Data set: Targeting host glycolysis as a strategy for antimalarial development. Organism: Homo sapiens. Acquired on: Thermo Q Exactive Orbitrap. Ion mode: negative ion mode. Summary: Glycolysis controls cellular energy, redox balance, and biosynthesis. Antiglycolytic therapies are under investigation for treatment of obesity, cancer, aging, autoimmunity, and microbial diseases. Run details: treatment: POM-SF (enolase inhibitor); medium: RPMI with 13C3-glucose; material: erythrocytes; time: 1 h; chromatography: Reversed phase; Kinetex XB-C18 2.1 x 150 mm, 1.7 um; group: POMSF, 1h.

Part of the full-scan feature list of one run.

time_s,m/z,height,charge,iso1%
5,124.002,5.0e3,-,-
5,118.049,6.1e3,-,-
5,141.010,6.0e3,-,-
7,267.065,7.4e3,-,-
9,223.028,6.4e3,-,-
9,99.055,6.9e3,-,-
9,115.002,5.7e3,-,-
10,185.056,6.2e3,-,-
12,102.062,7.9e3,-,-
12,219.175,7.6e3,-,-
12,75.034,8.0e3,-,-
13,76.002,7.5e3,-,-
13,180.065,5.8e3,-,-
13,80.000,5.4e3,-,-
14,172.097,7.3e3,-,-
14,237.978,6.1e3,-,-
15,162.102,8.6e3,-,-
15,242.220,7.8e3,-,-
15,151.061,7.6e3,-,-
15,130.094,7.2e3,-,-
15,141.054,7.0e3,-,-
15,77.011,6.5e3,-,-
16,143.990,8.1e3,-,-
16,187.133,6.8e3,-,-
16,113.053,6.2e3,-,-
16,160.060,8.4e3,-,-
16,143.081,7.9e3,-,-
16,183.004,7.2e3,-,-
16,192.077,6.1e3,-,-
16,124.002,5.9e3,-,-
17,141.010,6.7e3,-,-
18,225.087,7.2e3,-,-
19,168.077,8.6e3,-,-
19,204.085,8.4e3,-,-
19,186.051,7.5e3,-,-
19,163.039,6.8e3,-,-
20,173.056,8.1e3,-,-
20,165.029,7.2e3,-,-
20,61.988,7.1e3,-,-
20,151.013,6.4e3,-,-
22,177.058,7.6e3,-,-
23,157.097,8.3e3,-,-
23,63.991,6.3e3,-,-
23,159.065,8.1e3,-,-
23,187.133,7.5e3,-,-
23,142.013,7.1e3,-,-
23,167.081,6.7e3,-,-
23,192.077,6.4e3,-,-
24,175.995,8.0e3,-,-
24,190.985,6.5e3,-,-
25,118.049,8.1e3,-,-
25,142.086,7.3e3,-,-
25,149.023,7.3e3,-,-
25,213.149,6.5e3,-,-
25,238.912,6.2e3,-,-
27,169.122,8.4e3,-,-
27,225.087,8.2e3,-,-
27,172.957,7.3e3,-,-
27,208.072,7.2e3,-,-
27,94.039,7.0e3,-,-
28,168.065,8.3e3,-,-
29,138.038,7.6e3,-,-
29,88.010,7.2e3,-,-
29,151.014,7.2e3,-,-
29,123.030,6.5e3,-,-
30,125.023,7.9e3,-,-
30,168.029,7.2e3,-,-
30,170.027,7.1e3,-,-
30,162.102,6.8e3,-,-
32,116.931,7.4e3,-,-
32,173.055,7.2e3,-,-
33,178.050,8.4e3,-,-
34,185.056,6.8e3,-,-
34,223.028,5.9e3,-,-
35,142.974,7.5e3,-,-
35,163.039,7.3e3,-,-
35,124.002,6.4e3,-,-
35,61.988,5.1e3,-,-
35,148.039,7.9e3,-,-
35,190.985,7.4e3,-,-
35,142.086,7.1e3,-,-
36,172.097,7.0e3,-,-
36,116.931,6.5e3,-,-
36,142.013,6.4e3,-,-
37,113.053,6.9e3,-,-
38,134.023,8.5e3,-,-
39,242.220,7.6e3,-,-
39,193.061,7.0e3,-,-
40,83.049,7.7e3,-,-
40,184.035,6.7e3,-,-
40,99.055,6.0e3,-,-
41,127.997,8.5e3,-,-
41,180.049,7.7e3,-,-
42,173.117,8.6e3,-,-
42,183.040,7.0e3,-,-
42,188.030,5.7e3,-,-
42,115.001,8.6e3,-,-
42,80.000,7.8e3,-,-
43,115.030,7.6e3,-,-
43,151.014,6.1e3,-,-
44,184.060,7.6e3,-,-
44,318.974,7.4e3,-,-
45,116.049,7.2e3,-,-
45,183.004,6.1e3,-,-
46,74.989,6.9e3,-,-
46,118.968,6.1e3,-,-
46,159.047,8.4e3,-,-
46,285.085,7.0e3,-,-
46,118.049,6.9e3,-,-
46,130.058,6.9e3,-,-
46,141.010,6.4e3,-,-
47,144.040,7.9e3,-,-
47,160.060,6.4e3,-,-
48,86.000,8.5e3,-,-
48,106.917,8.3e3,-,-
48,167.056,8.1e3,-,-
48,131.008,8.1e3,-,-
48,69.009,7.9e3,-,-
48,77.012,6.6e3,-,-
48,209.067,6.4e3,-,-
48,180.065,6.2e3,-,-
49,143.008,8.7e3,-,-
49,116.919,7.7e3,-,-
49,202.025,6.9e3,-,-
49,159.065,6.8e3,-,-
50,143.990,8.6e3,-,-
50,159.014,8.1e3,-,-
50,198.051,7.5e3,-,-
50,89.924,5.9e3,-,-
50,175.995,7.9e3,-,-
50,186.051,7.4e3,-,-
50,275.966,7.4e3,-,-
50,171.047,7.2e3,-,-
50,74.031,6.9e3,-,-
50,173.046,6.8e3,-,-
51,75.026,7.6e3,-,-
51,123.044,7.0e3,-,-
51,142.086,6.7e3,-,-
53,232.869,8.0e3,-,-
53,210.921,8.6e3,-,-
54,102.062,8.3e3,-,-
54,434.265,8.0e3,-,-
54,124.002,7.6e3,-,-
54,121.050,6.3e3,-,-
55,370.922,8.2e3,-,-
56,109.022,8.1e3,-,-
56,151.014,6.4e3,-,-
57,188.030,7.5e3,-,-
57,187.096,8.4e3,-,-
57,213.149,7.4e3,-,-
57,131.089,6.8e3,-,-
58,185.056,8.5e3,-,-
58,188.971,7.7e3,-,-
58,210.060,7.7e3,-,-
58,157.011,7.7e3,-,-
58,187.133,7.4e3,-,-
58,164.070,7.3e3,-,-
58,143.008,7.2e3,-,-
58,131.008,7.0e3,-,-
58,211.133,6.7e3,-,-
58,130.094,6.7e3,-,-
59,161.063,8.6e3,-,-
59,177.058,8.0e3,-,-
59,148.039,7.9e3,-,-
59,198.051,7.2e3,-,-
59,187.071,7.2e3,-,-
59,130.058,7.1e3,-,-
59,159.065,6.7e3,-,-
59,141.010,6.5e3,-,-
60,183.040,7.1e3,-,-
61,328.058,8.1e3,-,-
61,225.087,7.8e3,-,-
61,219.098,7.5e3,-,-
61,162.102,7.4e3,-,-
61,318.974,7.4e3,-,-
61,80.012,6.3e3,-,-
61,94.039,6.8e3,-,-
62,260.104,6.7e3,-,-
62,163.039,6.5e3,-,-
63,168.065,6.0e3,-,-
64,142.086,6.7e3,-,-
89,165.066,8.6e3,-,-
91,175.017,8.7e3,-,-
94,74.031,8.1e3,-,-
96,333.951,7.8e3,-,-
98,118.965,8.4e3,-,-
99,264.952,8.6e3,-,-
99,162.066,8.4e3,-,-
99,155.070,7.9e3,-,-
99,338.066,8.7e3,-,-
100,250.145,8.2e3,-,-
103,216.992,8.6e3,-,-
103,195.051,8.0e3,-,-
104,190.985,7.2e3,-,-
105,169.122,8.4e3,-,-
106,152.070,7.8e3,-,-
106,113.053,7.5e3,-,-
107,178.984,7.4e3,-,-
107,90.932,7.8e3,-,-
107,172.097,6.7e3,-,-
108,108.027,7.9e3,-,-
109,177.058,7.9e3,-,-
110,125.071,8.4e3,-,-
110,240.077,8.0e3,-,-
110,141.054,7.0e3,-,-
110,212.927,6.9e3,-,-
111,213.925,8.3e3,-,-
112,87.035,7.4e3,-,-
113,109.998,8.3e3,-,-
113,131.008,6.6e3,-,-
114,187.097,8.5e3,-,-
114,149.023,6.0e3,-,-
114,219.098,8.6e3,-,-
115,118.965,6.4e3,-,-
116,163.039,7.3e3,-,-
118,141.010,6.7e3,-,-
119,157.097,7.2e3,-,-
119,168.029,6.4e3,-,-
120,109.998,8.1e3,-,-
120,193.061,7.3e3,-,-
120,119.945,6.1e3,-,-
121,200.173,8.3e3,-,-
121,197.092,8.1e3,-,-
121,308.072,7.9e3,-,-
121,151.061,6.0e3,-,-
122,215.041,8.5e3,-,-
122,75.035,7.8e3,-,-
122,213.149,6.8e3,-,-
122,168.065,6.6e3,-,-
122,60.007,6.1e3,-,-
123,157.993,7.9e3,-,-
124,240.076,8.1e3,-,-
124,118.931,6.8e3,-,-
125,241.074,8.6e3,-,-
125,147.040,8.4e3,-,-
125,225.088,7.6e3,-,-
125,82.016,5.9e3,-,-
126,109.022,7.9e3,-,-
126,91.930,6.7e3,-,-
127,250.145,8.3e3,-,-
127,88.010,7.9e3,-,-
128,125.927,6.5e3,-,-
128,242.220,6.3e3,-,-
129,173.056,8.0e3,-,-
129,185.081,7.6e3,-,-
129,99.055,7.5e3,-,-
129,190.949,7.4e3,-,-
129,127.997,7.3e3,-,-
129,193.061,6.9e3,-,-
130,123.044,7.8e3,-,-
130,74.031,7.1e3,-,-
130,143.081,6.7e3,-,-
130,115.002,6.6e3,-,-
130,147.967,7.6e3,-,-
130,118.931,7.1e3,-,-
130,92.926,6.3e3,-,-
133,74.989,8.1e3,-,-
134,151.014,8.0e3,-,-
134,192.077,5.9e3,-,-
135,183.040,8.5e3,-,-
135,138.038,7.0e3,-,-
136,60.987,7.7e3,-,-
136,225.087,7.2e3,-,-
136,171.065,5.9e3,-,-
137,116.931,7.7e3,-,-
137,185.056,6.6e3,-,-
137,94.039,7.2e3,-,-
138,137.054,7.6e3,-,-
138,214.071,7.6e3,-,-
138,168.029,6.8e3,-,-
139,101.006,7.0e3,-,-
139,69.009,6.6e3,-,-
139,79.956,6.2e3,-,-
139,115.001,6.0e3,-,-
140,260.104,7.2e3,-,-
140,80.000,6.5e3,-,-
142,123.044,8.0e3,-,-
143,193.061,7.7e3,-,-
144,113.053,8.4e3,-,-
144,200.173,7.9e3,-,-
144,142.013,7.1e3,-,-
144,143.081,6.8e3,-,-
145,138.889,8.0e3,-,-
145,186.051,7.1e3,-,-
146,185.081,8.6e3,-,-
147,109.022,7.9e3,-,-
147,60.007,7.0e3,-,-
148,215.041,8.5e3,-,-
148,177.058,8.4e3,-,-
149,219.007,8.3e3,-,-
149,214.071,8.3e3,-,-
149,143.008,7.4e3,-,-
149,116.931,7.3e3,-,-
149,125.927,6.2e3,-,-
149,87.035,8.5e3,-,-
149,165.029,7.3e3,-,-
149,172.957,7.1e3,-,-
150,198.051,8.5e3,-,-
150,141.054,6.7e3,-,-
151,95.979,7.3e3,-,-
151,86.000,7.1e3,-,-
152,178.050,7.7e3,-,-
152,183.040,6.5e3,-,-
152,197.092,5.8e3,-,-
153,163.039,6.9e3,-,-
153,211.133,7.9e3,-,-
153,160.060,5.8e3,-,-
154,264.160,7.9e3,-,-
154,118.049,7.8e3,-,-
154,193.061,6.9e3,-,-
155,121.050,8.1e3,-,-
155,138.038,7.7e3,-,-
155,106.917,7.4e3,-,-
156,172.097,7.6e3,-,-
156,142.013,7.4e3,-,-
156,370.923,7.3e3,-,-
156,91.930,6.5e3,-,-
156,77.012,6.4e3,-,-
156,305.023,7.8e3,-,-
156,275.966,6.0e3,-,-
159,130.094,7.9e3,-,-
159,308.072,7.3e3,-,-
159,157.097,6.9e3,-,-
160,88.010,7.9e3,-,-
160,162.102,7.4e3,-,-
160,87.035,6.9e3,-,-
160,209.067,5.8e3,-,-
161,173.056,6.9e3,-,-
161,219.175,6.1e3,-,-
163,83.026,8.0e3,-,-
164,148.039,8.1e3,-,-
164,95.979,7.2e3,-,-
164,369.925,6.9e3,-,-
164,183.040,6.7e3,-,-
165,163.039,7.0e3,-,-
165,116.931,7.0e3,-,-
166,123.044,7.6e3,-,-
166,75.026,7.2e3,-,-
166,192.077,7.1e3,-,-
166,115.001,6.8e3,-,-
167,83.049,6.2e3,-,-
168,167.056,7.9e3,-,-
168,241.074,6.9e3,-,-
168,219.007,7.6e3,-,-
168,260.104,6.3e3,-,-
169,171.065,6.4e3,-,-
170,90.922,8.2e3,-,-
171,143.020,8.6e3,-,-
171,94.039,8.1e3,-,-
171,101.005,6.1e3,-,-
172,270.942,8.2e3,-,-
172,137.054,7.1e3,-,-
172,173.081,7.9e3,-,-
174,267.065,7.6e3,-,-
